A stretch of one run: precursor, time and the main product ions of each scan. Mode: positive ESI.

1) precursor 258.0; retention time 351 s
• (82.5,65)
• (117.1,74)
• (125.0,69)
• (126.1,66)
• (129.0,100)
• (158.0,69)
• (164.0,82)
• (180.0,66)
• (196.9,67)
• (198.9,66)
• (205.1,69)
• (208.5,68)
• (215.0,91)
• (220.1,67)
• (221.0,100)
• (232.0,68)
• (234.5,66)
• (253.0,75)

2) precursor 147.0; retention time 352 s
• (98.8,49)
• (107.5,42)
• (109.0,43)
• (113.0,36)
• (117.0,41)
• (119.0,35)
• (119.9,50)
• (124.5,37)
• (125.0,38)
• (126.0,41)
• (128.0,48)
• (129.0,42)
• (130.0,38)
• (134.0,100)
• (134.5,50)
• (143.0,78)
• (147.0,48)
• (147.0,46)

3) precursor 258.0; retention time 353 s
• (46.2,86)
• (141.0,100)
• (169.9,89)
• (179.5,86)
• (181.9,80)
• (189.0,80)
• (196.6,86)
• (198.9,78)
• (199.4,77)
• (201.0,85)
• (207.0,88)
• (210.0,85)
• (213.1,85)
• (214.2,82)
• (219.0,77)
• (224.0,83)
• (235.0,77)
• (250.0,77)

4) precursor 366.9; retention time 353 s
• (99.0,39)
• (121.2,39)
• (152.1,37)
• (175.1,48)
• (219.9,45)
• (259.0,33)
• (259.9,35)
• (269.5,39)
• (290.0,39)
• (294.9,100)
• (297.0,35)
• (297.0,42)
• (305.9,40)
• (318.0,39)
• (323.9,35)
• (335.4,35)
• (338.4,33)
• (346.9,36)

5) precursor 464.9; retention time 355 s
• (65.6,53)
• (150.8,46)
• (159.0,42)
• (243.5,39)
• (245.1,100)
• (261.1,44)
• (292.9,37)
• (301.9,36)
• (304.0,41)
• (319.8,37)
• (322.9,36)
• (332.9,52)
• (346.0,44)
• (357.4,36)
• (366.9,48)
• (395.9,50)
• (461.8,41)
• (463.0,39)

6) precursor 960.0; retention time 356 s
• (247.1,46)
• (600.1,24)
• (618.4,45)
• (707.9,24)
• (742.8,32)
• (745.8,23)
• (773.0,42)
• (774.5,27)
• (818.3,27)
• (818.3,28)
• (836.7,27)
• (880.3,25)
• (897.8,36)
• (935.1,24)
• (958.0,33)
• (960.0,62)
• (960.0,100)
• (960.1,25)

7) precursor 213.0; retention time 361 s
• (107.5,45)
• (116.0,53)
• (125.0,50)
• (129.0,48)
• (134.0,47)
• (134.0,100)
• (135.0,50)
• (136.9,60)
• (144.0,48)
• (167.0,47)
• (173.0,49)
• (175.0,56)
• (177.5,46)
• (186.0,83)
• (189.0,49)
• (193.0,48)
• (203.4,58)
• (204.5,48)

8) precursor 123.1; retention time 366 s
• (99.0,29)
• (106.0,50)
• (116.0,45)
• (123.1,100)

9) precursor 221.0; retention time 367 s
• (87.4,39)
• (134.9,43)
• (136.9,43)
• (137.0,39)
• (137.0,100)
• (155.0,41)
• (164.0,37)
• (173.0,86)
• (175.0,40)
• (181.0,39)
• (181.5,40)
• (184.0,46)
• (186.0,41)
• (192.0,37)
• (193.0,45)
• (199.0,39)
• (210.0,37)
• (221.0,37)

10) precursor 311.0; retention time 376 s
• (137.0,77)
• (175.0,53)
• (205.9,50)
• (212.9,47)
• (240.0,49)
• (243.0,50)
• (246.9,46)
• (251.9,85)
• (269.9,72)
• (271.0,47)
• (276.9,100)
• (286.4,47)
• (288.0,48)
• (291.0,54)
• (293.4,65)
• (294.9,66)
• (296.9,48)
• (301.4,47)

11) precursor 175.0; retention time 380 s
• (65.2,26)
• (83.4,23)
• (105.0,24)
• (113.9,23)
• (121.5,37)
• (124.5,29)
• (126.0,23)
• (127.5,31)
• (134.1,24)
• (145.0,26)
• (152.8,28)
• (156.0,63)
• (157.0,100)
• (163.5,26)
• (165.0,67)
• (168.3,23)
• (173.0,23)
• (175.0,83)

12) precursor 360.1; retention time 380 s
• (156.5,17)
• (185.0,21)
• (224.0,100)
• (240.0,18)
• (276.9,17)
• (287.0,19)
• (289.9,21)
• (292.1,18)
• (292.6,18)
• (295.0,18)
• (308.5,19)
• (309.0,18)
• (309.0,18)
• (311.0,19)
• (320.5,17)
• (324.4,17)
• (329.0,20)
• (346.4,21)

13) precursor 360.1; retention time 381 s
• (51.8,20)
• (104.8,20)
• (137.0,52)
• (193.0,20)
• (216.5,19)
• (222.0,28)
• (224.0,100)
• (224.5,52)
• (225.0,23)
• (257.1,24)
• (283.0,19)
• (298.1,29)
• (302.9,22)
• (306.5,20)
• (311.0,29)
• (329.0,46)
• (330.1,22)
• (330.4,19)

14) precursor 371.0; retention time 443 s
• (119.7,43)
• (130.8,54)
• (136.0,42)
• (153.0,71)
• (170.0,40)
• (187.0,45)
• (233.9,38)
• (253.0,40)
• (299.9,41)
• (301.0,38)
• (301.9,45)
• (314.0,41)
• (316.0,40)
• (320.9,50)
• (323.2,39)
• (335.1,42)
• (336.9,68)
• (354.9,100)

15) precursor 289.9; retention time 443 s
• (110.0,42)
• (153.0,40)
• (154.9,42)
• (187.0,40)
• (190.0,52)
• (196.9,49)
• (227.0,43)
• (236.0,40)
• (246.9,41)
• (251.6,44)
• (255.2,54)
• (258.0,50)
• (259.0,40)
• (260.4,42)
• (263.0,50)
• (275.2,41)
• (279.0,60)
• (288.2,100)

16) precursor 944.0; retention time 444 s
• (91.1,38)
• (197.0,58)
• (267.1,23)
• (554.4,37)
• (591.0,54)
• (610.5,59)
• (633.8,34)
• (683.1,23)
• (737.1,15)
• (744.0,17)
• (775.0,39)
• (778.8,27)
• (800.2,39)
• (826.6,25)
• (878.1,24)
• (944.0,100)
• (944.1,36)
• (944.2,36)

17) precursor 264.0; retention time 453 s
• (96.4,45)
• (151.0,46)
• (153.0,75)
• (181.5,49)
• (209.0,48)
• (215.5,51)
• (217.0,47)
• (218.0,51)
• (220.1,51)
• (226.9,61)
• (234.9,100)
• (241.0,58)
• (242.4,48)
• (244.9,89)
• (245.9,46)
• (246.1,48)
• (246.5,47)
• (261.9,46)

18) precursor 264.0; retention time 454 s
• (132.1,64)
• (140.8,63)
• (147.0,63)
• (151.0,65)
• (160.0,62)
• (202.0,70)
• (220.0,67)
• (221.9,67)
• (227.0,87)
• (228.1,64)
• (229.0,61)
• (236.5,60)
• (244.9,100)
• (246.1,82)
• (247.9,73)
• (250.9,70)
• (251.0,69)
• (253.0,61)

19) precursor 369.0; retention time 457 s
• (133.0,37)
• (153.0,61)
• (191.0,34)
• (208.5,39)
• (218.5,33)
• (224.9,34)
• (227.0,100)
• (227.6,43)
• (236.0,41)
• (263.4,34)
• (278.1,43)
• (303.0,58)
• (331.0,34)
• (334.9,34)
• (345.0,36)
• (347.0,42)
• (352.9,35)
• (355.8,47)

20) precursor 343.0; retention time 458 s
• (151.0,50)
• (153.0,100)
• (198.0,48)
• (201.1,50)
• (207.0,58)
• (209.0,100)
• (217.0,63)
• (227.0,77)
• (257.9,44)
• (260.0,44)
• (264.0,49)
• (264.7,59)
• (283.1,49)
• (285.5,44)
• (286.9,47)
• (302.9,46)
• (307.9,50)
• (330.9,45)

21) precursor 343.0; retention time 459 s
• (64.4,42)
• (105.6,36)
• (128.0,40)
• (136.0,59)
• (150.1,37)
• (153.0,100)
• (186.0,37)
• (190.0,44)
• (190.0,40)
• (191.0,58)
• (209.0,53)
• (220.0,40)
• (227.0,63)
• (262.6,40)
• (265.6,38)
• (308.5,40)
• (309.0,37)
• (343.1,36)

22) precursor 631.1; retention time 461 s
• (175.0,100)
• (185.0,23)
• (197.0,33)
• (327.1,80)
• (337.9,25)
• (344.9,29)
• (382.9,26)
• (386.1,22)
• (390.9,29)
• (405.1,35)
• (414.0,21)
• (428.7,23)
• (464.9,26)
• (466.0,21)
• (484.0,22)
• (535.4,23)
• (550.1,28)
• (564.4,21)

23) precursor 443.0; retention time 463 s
• (55.7,27)
• (113.0,23)
• (136.0,23)
• (153.0,100)
• (170.0,24)
• (197.0,24)
• (199.0,25)
• (206.9,32)
• (292.0,24)
• (294.1,24)
• (328.0,24)
• (336.1,32)
• (371.0,22)
• (372.5,27)
• (376.3,22)
• (423.4,25)
• (425.0,31)
• (441.2,24)

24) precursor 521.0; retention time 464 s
• (90.7,37)
• (153.0,68)
• (153.1,43)
• (173.0,38)
• (207.5,43)
• (294.0,100)
• (311.5,50)
• (351.0,38)
• (352.0,42)
• (359.0,45)
• (365.1,37)
• (369.0,96)
• (407.0,40)
• (421.1,41)
• (425.0,65)
• (453.1,49)
• (487.0,44)
• (498.5,38)

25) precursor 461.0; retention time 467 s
• (53.2,45)
• (136.1,56)
• (153.0,70)
• (205.0,53)
• (206.9,45)
• (232.0,50)
• (251.0,70)
• (264.0,100)
• (266.1,47)
• (290.9,56)
• (316.1,49)
• (322.0,50)
• (323.1,46)
• (348.3,46)
• (352.0,49)
• (370.9,49)
• (392.9,47)
• (395.9,50)

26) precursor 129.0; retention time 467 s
• (71.4,12)
• (99.0,46)
• (116.9,100)

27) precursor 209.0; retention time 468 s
• (73.2,46)
• (113.0,48)
• (120.9,42)
• (125.0,42)
• (132.1,45)
• (133.0,45)
• (134.0,41)
• (135.0,42)
• (143.0,58)
• (167.0,41)
• (168.0,46)
• (169.0,62)
• (173.0,100)
• (179.0,43)
• (186.5,45)
• (187.0,42)
• (199.0,42)
• (202.0,52)

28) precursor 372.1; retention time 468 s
• (78.2,33)
• (111.0,34)
• (119.1,39)
• (153.0,100)
• (169.0,39)
• (173.0,34)
• (214.1,40)
• (227.0,35)
• (230.9,39)
• (245.1,36)
• (245.1,35)
• (251.0,34)
• (268.0,39)
• (333.0,36)
• (336.9,52)
• (354.9,61)
• (356.9,47)
• (358.9,34)

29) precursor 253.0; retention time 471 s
• (70.8,14)
• (99.2,16)
• (105.8,14)
• (141.2,14)
• (171.0,16)
• (179.5,14)
• (198.9,59)
• (209.0,24)
• (211.0,14)
• (216.9,61)
• (233.0,14)
• (235.0,100)
• (235.9,34)
• (236.5,15)
• (236.9,22)
• (240.0,15)
• (240.4,14)
• (253.0,73)

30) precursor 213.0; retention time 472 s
• (99.0,30)
• (105.0,25)
• (108.0,29)
• (114.0,25)
• (125.0,100)
• (134.0,74)
• (141.0,24)
• (143.0,53)
• (153.0,31)
• (164.0,24)
• (164.5,46)
• (171.0,25)
• (177.0,26)
• (178.0,24)
• (181.0,32)
• (190.0,26)
• (203.0,24)
• (212.9,25)

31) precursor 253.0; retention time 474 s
• (121.0,15)
• (151.1,12)
• (160.5,14)
• (173.0,15)
• (176.5,17)
• (177.0,16)
• (193.0,13)
• (193.0,15)
• (198.9,24)
• (205.9,15)
• (213.9,13)
• (216.9,67)
• (235.0,100)
• (235.9,20)
• (237.0,32)
• (237.0,19)
• (241.4,14)
• (253.0,28)

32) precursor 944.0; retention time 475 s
• (267.1,19)
• (413.1,20)
• (464.1,21)
• (490.2,20)
• (499.0,24)
• (552.9,30)
• (641.2,22)
• (673.5,17)
• (676.5,28)
• (728.5,21)
• (735.4,26)
• (810.9,31)
• (815.9,18)
• (879.8,24)
• (884.7,18)
• (944.0,100)
• (944.1,60)
• (944.1,24)

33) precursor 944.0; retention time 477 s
• (176.1,18)
• (182.1,22)
• (208.1,21)
• (536.9,22)
• (579.0,16)
• (612.2,21)
• (647.1,31)
• (668.0,20)
• (711.0,17)
• (756.8,26)
• (758.5,18)
• (816.8,18)
• (817.9,18)
• (876.1,15)
• (888.5,20)
• (928.5,17)
• (932.4,28)
• (944.0,100)

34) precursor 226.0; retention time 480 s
• (121.0,41)
• (125.8,42)
• (134.9,72)
• (135.3,41)
• (151.0,42)
• (155.8,50)
• (159.6,55)
• (167.0,74)
• (169.0,47)
• (175.0,44)
• (185.0,100)
• (193.0,50)
• (198.0,53)
• (206.0,46)
• (207.6,44)
• (214.5,44)
• (223.9,42)
• (226.0,47)

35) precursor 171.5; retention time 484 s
• (107.0,38)
• (107.5,35)
• (116.0,37)
• (130.0,30)
• (130.5,34)
• (134.0,73)
• (134.9,88)
• (135.0,31)
• (143.0,35)
• (144.0,33)
• (151.0,50)
• (151.0,37)
• (153.0,35)
• (153.0,31)
• (162.0,31)
• (169.0,44)
• (169.0,100)
• (171.5,34)

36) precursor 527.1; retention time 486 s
• (183.1,35)
• (239.2,35)
• (251.0,42)
• (268.9,36)
• (280.0,35)
• (283.0,51)
• (286.1,36)
• (339.0,42)
• (377.9,41)
• (395.9,39)
• (397.6,41)
• (405.1,100)
• (418.0,35)
• (440.0,36)
• (443.5,38)
• (464.6,38)
• (477.0,40)
• (503.6,35)

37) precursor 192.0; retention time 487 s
• (56.9,32)
• (82.4,40)
• (89.0,38)
• (108.0,34)
• (113.0,32)
• (127.5,48)
• (128.2,37)
• (133.1,32)
• (135.9,33)
• (137.5,47)
• (146.0,35)
• (152.0,39)
• (160.0,100)
• (169.0,55)
• (180.5,37)
• (185.0,55)
• (187.0,44)
• (190.0,43)

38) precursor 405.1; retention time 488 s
• (88.2,39)
• (132.1,49)
• (154.3,58)
• (159.0,62)
• (168.5,56)
• (192.8,44)
• (235.0,43)
• (237.4,39)
• (261.1,53)
• (292.0,39)
• (296.0,43)
• (307.1,39)
• (322.0,41)
• (337.0,52)
• (339.0,67)
• (377.5,44)
• (403.1,42)
• (405.1,100)

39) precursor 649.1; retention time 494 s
• (176.0,39)
• (245.1,37)
• (283.0,40)
• (339.5,40)
• (360.0,44)
• (373.7,39)
• (398.1,40)
• (404.1,49)
• (405.1,100)
• (405.6,39)
• (440.1,37)
• (489.6,39)
• (501.1,43)
• (527.6,37)
• (528.1,45)
• (536.5,40)
• (543.1,42)
• (602.6,49)

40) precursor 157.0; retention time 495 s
• (61.6,15)
• (82.0,17)
• (107.0,42)
• (107.0,28)
• (107.5,23)
• (116.0,32)
• (117.0,18)
• (120.9,15)
• (125.0,59)
• (126.0,16)
• (126.1,18)
• (128.0,16)
• (134.0,100)
• (134.5,23)
• (134.5,24)
• (143.0,30)
• (145.5,18)
• (156.9,16)

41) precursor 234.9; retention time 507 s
• (56.8,25)
• (133.0,25)
• (134.0,28)
• (151.0,39)
• (157.1,25)
• (167.9,31)
• (196.0,26)
• (198.9,52)
• (203.5,24)
• (208.9,25)
• (213.0,37)
• (216.9,39)
• (217.0,35)
• (218.9,27)
• (219.5,30)
• (229.0,52)
• (233.0,24)
• (235.0,100)

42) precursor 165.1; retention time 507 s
• (89.0,29)
• (91.1,29)
• (99.0,30)
• (107.0,36)
• (107.5,24)
• (108.0,28)
• (108.0,35)
• (113.0,32)
• (116.0,28)
• (120.9,28)
• (123.0,32)
• (125.0,66)
• (125.0,23)
• (126.0,85)
• (133.0,29)
• (134.0,100)
• (134.5,25)
• (143.0,83)

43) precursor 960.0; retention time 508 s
• (176.1,24)
• (226.1,26)
• (238.1,18)
• (267.1,34)
• (407.0,29)
• (524.6,36)
• (695.9,31)
• (739.8,44)
• (786.8,29)
• (801.3,26)
• (819.3,30)
• (850.1,35)
• (858.6,23)
• (859.7,22)
• (874.8,25)
• (878.7,19)
• (956.9,21)
• (960.0,100)

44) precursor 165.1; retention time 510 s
• (98.0,30)
• (100.5,15)
• (107.0,30)
• (109.0,16)
• (116.0,21)
• (116.5,16)
• (116.9,14)
• (117.5,17)
• (125.0,57)
• (126.0,14)
• (128.0,18)
• (134.0,13)
• (134.0,43)
• (135.0,21)
• (143.0,100)
• (145.9,18)
• (154.0,16)
• (155.2,14)

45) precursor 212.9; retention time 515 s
• (50.0,15)
• (98.5,16)
• (107.5,15)
• (116.0,20)
• (125.0,27)
• (134.0,100)
• (134.5,25)
• (136.0,15)
• (136.9,15)
• (143.0,20)
• (146.5,14)
• (153.0,14)
• (169.0,14)
• (173.0,19)
• (174.5,14)
• (189.0,14)
• (200.9,16)
• (213.0,23)

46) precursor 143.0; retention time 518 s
• (77.6,36)
• (89.0,44)
• (98.0,26)
• (102.2,27)
• (107.0,58)
• (110.9,32)
• (111.0,28)
• (116.0,29)
• (121.0,32)
• (122.0,29)
• (122.5,31)
• (125.0,100)
• (125.1,33)
• (131.0,35)
• (134.0,41)
• (134.1,31)
• (136.5,27)
• (143.0,34)

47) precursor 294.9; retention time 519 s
• (127.1,33)
• (138.1,31)
• (173.0,46)
• (175.6,38)
• (186.9,32)
• (191.9,34)
• (229.0,47)
• (232.9,33)
• (238.4,43)
• (238.9,35)
• (241.9,38)
• (244.4,39)
• (251.9,36)
• (270.4,36)
• (270.5,42)
• (275.9,34)
• (276.1,100)
• (289.0,39)

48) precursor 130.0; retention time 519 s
• (48.3,35)
• (67.3,35)
• (68.2,34)
• (78.6,6)
• (89.5,56)
• (97.5,47)
• (106.5,100)
• (108.2,23)
• (111.0,20)
• (114.0,17)
• (115.0,38)
• (116.9,45)
• (117.9,15)
• (118.0,29)
• (118.9,31)
• (123.2,41)
• (130.3,47)

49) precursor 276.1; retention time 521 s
• (63.9,30)
• (180.9,29)
• (182.0,29)
• (186.9,32)
• (195.0,35)
• (216.9,46)
• (221.0,31)
• (226.9,34)
• (230.9,38)
• (234.9,33)
• (235.0,100)
• (237.9,31)
• (239.9,32)
• (240.0,29)
• (255.1,29)
• (259.9,32)
• (274.3,31)
• (276.1,35)

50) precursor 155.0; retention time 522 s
• (66.2,19)
• (75.2,15)
• (98.0,30)
• (107.0,33)
• (109.2,15)
• (116.0,55)
• (116.0,18)
• (117.0,34)
• (125.0,52)
• (131.0,15)
• (134.0,100)
• (134.9,29)
• (135.0,18)
• (139.0,16)
• (143.0,49)
• (143.5,19)
• (146.0,17)
• (153.1,17)

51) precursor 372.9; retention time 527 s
• (182.0,38)
• (193.6,37)
• (206.0,39)
• (263.9,37)
• (299.9,37)
• (308.9,53)
• (310.9,41)
• (318.9,65)
• (320.1,44)
• (324.9,46)
• (333.9,37)
• (335.4,37)
• (335.9,39)
• (354.9,100)
• (354.9,44)
• (355.9,42)
• (369.9,37)
• (372.9,82)

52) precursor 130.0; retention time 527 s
• (46.3,23)
• (106.5,88)
• (108.5,63)
• (109.0,100)
• (116.9,77)
• (121.0,72)
• (125.8,62)
• (127.0,88)

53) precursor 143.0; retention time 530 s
• (77.0,29)
• (97.0,34)
• (107.0,76)
• (111.0,37)
• (112.0,29)
• (114.1,32)
• (116.5,35)
• (118.3,16)
• (125.0,35)
• (128.9,23)
• (131.0,36)
• (134.0,100)
• (134.9,41)
• (135.0,35)
• (136.1,19)
• (141.0,31)
• (143.0,37)
• (143.2,18)

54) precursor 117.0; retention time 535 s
• (63.0,100)
• (75.9,67)
• (95.7,22)
• (100.1,76)
• (116.9,96)

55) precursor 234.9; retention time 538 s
• (98.0,14)
• (126.1,19)
• (165.9,16)
• (181.5,15)
• (194.0,17)
• (194.9,29)
• (197.0,16)
• (197.5,17)
• (198.9,67)
• (205.9,18)
• (209.9,16)
• (212.5,18)
• (213.0,17)
• (213.9,22)
• (216.9,56)
• (223.9,14)
• (231.4,26)
• (235.0,100)

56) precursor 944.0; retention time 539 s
• (70.0,4)
• (211.1,33)
• (491.9,4)
• (547.3,4)
• (729.8,16)
• (772.6,27)
• (775.2,29)
• (836.2,29)
• (844.1,9)
• (929.6,27)
• (944.0,100)

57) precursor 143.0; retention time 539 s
• (65.2,47)
• (98.0,50)
• (100.9,48)
• (102.0,34)
• (107.0,50)
• (107.4,50)
• (107.9,34)
• (112.0,33)
• (116.0,35)
• (122.0,38)
• (122.0,34)
• (125.0,100)
• (126.0,34)
• (129.5,59)
• (134.0,65)
• (134.0,47)
• (136.5,15)
• (143.0,76)

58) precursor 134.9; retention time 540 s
• (59.6,31)
• (71.1,43)
• (88.9,41)
• (98.0,31)
• (107.0,73)
• (116.0,39)
• (116.9,100)
• (125.0,51)
• (125.0,46)
• (125.5,27)
• (129.0,28)
• (129.4,31)
• (134.9,72)
• (135.0,39)

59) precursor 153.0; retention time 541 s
• (59.4,34)
• (61.4,51)
• (78.8,43)
• (80.3,24)
• (107.0,37)
• (109.9,27)
• (110.0,32)
• (111.0,25)
• (111.9,21)
• (116.9,49)
• (124.5,29)
• (129.0,28)
• (134.9,100)
• (135.0,27)
• (136.0,30)
• (136.9,36)
• (140.5,49)
• (153.0,61)

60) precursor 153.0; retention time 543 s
• (49.3,14)
• (96.4,17)
• (102.0,17)
• (107.0,20)
• (107.0,30)
• (108.0,19)
• (108.0,15)
• (111.0,17)
• (114.5,21)
• (116.9,63)
• (122.5,24)
• (133.0,18)
• (134.0,18)
• (134.9,100)
• (136.5,18)
• (139.0,20)
• (149.1,19)
• (153.0,27)

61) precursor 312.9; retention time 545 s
• (131.0,22)
• (136.1,34)
• (239.4,23)
• (249.1,25)
• (258.9,61)
• (259.9,26)
• (260.9,26)
• (274.9,25)
• (274.9,24)
• (276.9,57)
• (277.9,30)
• (284.4,28)
• (289.9,22)
• (294.9,100)
• (295.1,25)
• (296.1,29)
• (296.9,39)
• (312.9,60)

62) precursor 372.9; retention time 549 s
• (55.5,39)
• (180.9,40)
• (260.9,39)
• (293.9,52)
• (311.9,37)
• (312.1,39)
• (313.5,41)
• (318.5,35)
• (318.9,57)
• (318.9,43)
• (336.9,76)
• (337.9,43)
• (338.9,50)
• (346.9,43)
• (347.0,35)
• (354.9,100)
• (355.9,65)
• (372.9,83)

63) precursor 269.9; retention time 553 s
• (69.8,43)
• (136.1,100)
• (157.0,44)
• (193.0,45)
• (217.6,51)
• (221.9,57)
• (231.6,43)
• (234.4,51)
• (242.4,44)
• (245.9,44)
• (248.9,42)
• (250.0,43)
• (253.4,57)
• (255.4,50)
• (259.4,53)
• (260.9,43)
• (265.5,46)
• (267.9,42)

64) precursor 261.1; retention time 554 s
• (65.7,26)
• (79.4,28)
• (124.7,24)
• (131.1,52)
• (144.0,24)
• (173.5,25)
• (193.9,27)
• (195.1,28)
• (197.0,30)
• (198.9,36)
• (200.1,100)
• (220.0,31)
• (228.1,38)
• (235.0,31)
• (238.0,26)
• (244.9,47)
• (246.1,88)
• (261.1,40)

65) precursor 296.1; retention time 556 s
• (96.9,43)
• (194.0,51)
• (196.9,50)
• (207.0,48)
• (214.9,44)
• (217.4,42)
• (232.4,45)
• (257.9,81)
• (258.4,50)
• (264.4,39)
• (264.9,44)
• (269.9,55)
• (270.4,40)
• (274.9,43)
• (275.8,45)
• (276.1,100)
• (277.1,64)
• (282.4,40)

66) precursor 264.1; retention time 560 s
• (81.6,23)
• (106.9,23)
• (131.1,26)
• (171.6,23)
• (200.1,68)
• (201.1,23)
• (210.2,23)
• (216.9,39)
• (217.9,30)
• (218.1,60)
• (228.1,47)
• (230.9,25)
• (232.9,24)
• (235.0,60)
• (241.9,28)
• (244.9,100)
• (246.1,74)
• (253.9,27)

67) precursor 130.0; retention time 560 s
• (97.5,88)
• (98.0,100)
• (108.0,77)
• (110.0,33)
• (111.0,68)
• (115.5,93)
• (115.9,65)
• (116.9,79)

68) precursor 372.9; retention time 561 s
• (71.6,29)
• (266.7,27)
• (286.9,30)
• (317.9,31)
• (318.9,45)
• (319.4,42)
• (321.9,30)
• (328.4,30)
• (329.2,25)
• (330.4,24)
• (336.9,64)
• (338.9,35)
• (346.9,28)
• (354.9,100)
• (355.9,48)
• (356.9,26)
• (362.3,32)
• (365.4,27)

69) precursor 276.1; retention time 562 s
• (61.7,36)
• (171.0,33)
• (180.9,58)
• (199.0,34)
• (200.9,34)
• (201.0,40)
• (216.9,31)
• (222.0,38)
• (224.9,32)
• (228.5,30)
• (231.9,30)
• (234.9,100)
• (241.9,31)
• (242.0,33)
• (251.0,32)
• (261.4,41)
• (270.4,31)
• (276.0,35)

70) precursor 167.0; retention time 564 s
• (78.9,39)
• (91.0,35)
• (102.0,34)
• (109.0,30)
• (125.5,37)
• (129.0,31)
• (134.0,100)
• (135.0,52)
• (136.5,30)
• (142.0,34)
• (143.0,37)
• (143.0,40)
• (144.0,34)
• (145.0,36)
• (145.5,38)
• (165.0,30)
• (165.1,30)
• (167.0,31)

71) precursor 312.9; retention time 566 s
• (141.9,26)
• (150.1,23)
• (182.1,24)
• (226.5,24)
• (229.5,24)
• (250.1,25)
• (253.4,23)
• (258.9,34)
• (270.4,30)
• (276.9,100)
• (278.9,39)
• (294.9,76)
• (295.9,23)
• (296.1,34)
• (296.2,24)
• (296.9,32)
• (311.3,25)
• (312.9,41)

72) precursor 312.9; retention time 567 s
• (136.1,24)
• (231.9,18)
• (232.1,22)
• (250.1,44)
• (258.9,50)
• (276.9,40)
• (277.9,16)
• (278.1,35)
• (281.9,19)
• (290.9,20)
• (294.9,100)
• (295.9,19)
• (296.1,34)
• (296.9,36)
• (299.9,28)
• (302.7,18)
• (308.9,20)
• (312.9,26)

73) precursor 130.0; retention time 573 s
• (89.0,38)
• (89.5,65)
• (106.5,54)
• (107.4,32)
• (108.8,52)
• (115.5,67)
• (116.9,100)
• (118.0,58)
• (124.0,47)
• (130.2,18)

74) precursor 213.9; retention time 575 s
• (98.0,27)
• (99.0,26)
• (107.0,38)
• (116.0,53)
• (118.0,28)
• (125.0,67)
• (125.5,27)
• (126.0,47)
• (134.0,100)
• (134.5,55)
• (135.0,36)
• (143.0,99)
• (155.0,39)
• (164.0,52)
• (165.0,29)
• (173.0,30)
• (183.4,26)
• (201.9,29)

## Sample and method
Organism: Mus musculus
Mass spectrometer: maXis
Material: intestine
Data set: Autism MIA mouse model 20140808
